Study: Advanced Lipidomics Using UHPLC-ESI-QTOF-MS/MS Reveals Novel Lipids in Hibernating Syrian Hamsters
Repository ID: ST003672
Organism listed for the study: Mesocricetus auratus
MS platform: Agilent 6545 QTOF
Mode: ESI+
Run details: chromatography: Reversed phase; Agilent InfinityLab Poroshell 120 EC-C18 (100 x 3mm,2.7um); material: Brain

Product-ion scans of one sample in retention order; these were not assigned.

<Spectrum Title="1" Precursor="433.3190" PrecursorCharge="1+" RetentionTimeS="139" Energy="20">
<mz_values>67.054 71.049 80.953 95.086 123.116 133.088 137.045 151.146 212.127 253.251 433.317</mz_values>
<intensity_values>34 36 33 33 22 28 1000 48 27 26 187</intensity_values>
</Spectrum>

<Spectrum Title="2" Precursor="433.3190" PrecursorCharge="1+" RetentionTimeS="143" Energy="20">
<mz_values>59.049 59.061 93.070 121.100 135.116 137.046 138.046 169.027 184.077 247.241 248.132 433.319</mz_values>
<intensity_values>33 54 32 38 21 1000 36 20 20 46 25 204</intensity_values>
</Spectrum>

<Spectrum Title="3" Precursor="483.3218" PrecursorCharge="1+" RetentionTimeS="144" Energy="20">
<mz_values>42.033 59.061 89.059 133.084</mz_values>
<intensity_values>22 1000 43 38</intensity_values>
</Spectrum>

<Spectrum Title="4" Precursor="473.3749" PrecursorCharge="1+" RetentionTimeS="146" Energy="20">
<mz_values>42.033 59.061 102.088 134.983 149.133 184.076 206.100 339.290 345.263 369.308 412.804 415.319 416.662</mz_values>
<intensity_values>32 1000 71 67 27 21 32 128 50 25 43 63 28</intensity_values>
</Spectrum>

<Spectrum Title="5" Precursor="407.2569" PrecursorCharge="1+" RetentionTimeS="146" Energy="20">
<mz_values>57.033 57.071 59.062 113.000 151.095 151.150 169.025 179.176 203.144</mz_values>
<intensity_values>71 60 68 263 47 42 1000 33 31</intensity_values>
</Spectrum>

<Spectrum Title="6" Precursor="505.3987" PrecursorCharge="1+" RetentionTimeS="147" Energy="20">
<mz_values>59.060 128.954 134.088 248.990 285.188 319.221 352.177 415.316</mz_values>
<intensity_values>1000 30 70 23 21 27 43 92</intensity_values>
</Spectrum>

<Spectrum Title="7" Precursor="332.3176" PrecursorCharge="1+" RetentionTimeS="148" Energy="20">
<mz_values>43.055 56.048 57.071 60.046 74.060 91.053 118.089 149.059 240.267 246.918 263.120 270.274 284.293 332.317</mz_values>
<intensity_values>58 149 262 123 102 247 130 115 314 63 62 108 190 1000</intensity_values>
</Spectrum>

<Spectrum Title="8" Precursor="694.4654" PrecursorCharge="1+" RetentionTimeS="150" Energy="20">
<mz_values>59.061 134.016 173.077 184.072 266.134 491.332 524.362 578.013 591.090 633.281 694.463</mz_values>
<intensity_values>96 32 46 1000 73 43 54 74 93 34 394</intensity_values>
</Spectrum>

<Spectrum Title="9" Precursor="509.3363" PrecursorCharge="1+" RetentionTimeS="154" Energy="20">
<mz_values>59.061</mz_values>
<intensity_values>1000</intensity_values>
</Spectrum>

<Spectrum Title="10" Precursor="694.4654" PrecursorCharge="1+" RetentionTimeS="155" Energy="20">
<mz_values>59.062 64.976 153.088 184.072 185.077 248.898 341.302 369.328 398.259 442.916 503.356 537.942 612.087 694.464</mz_values>
<intensity_values>87 72 80 1000 64 89 48 58 49 41 38 39 42 617</intensity_values>
</Spectrum>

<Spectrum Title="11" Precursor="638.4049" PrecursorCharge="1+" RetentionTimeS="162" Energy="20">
<mz_values>184.072 497.349 638.403</mz_values>
<intensity_values>1000 22 438</intensity_values>
</Spectrum>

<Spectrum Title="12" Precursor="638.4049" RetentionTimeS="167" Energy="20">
<mz_values>59.062 115.041 184.075 185.077 186.048 347.288 355.177 462.998 465.230 469.355 469.385 488.947 557.276 638.401</mz_values>
<intensity_values>113 108 1000 76 61 76 88 59 60 58 59 76 117 450</intensity_values>
</Spectrum>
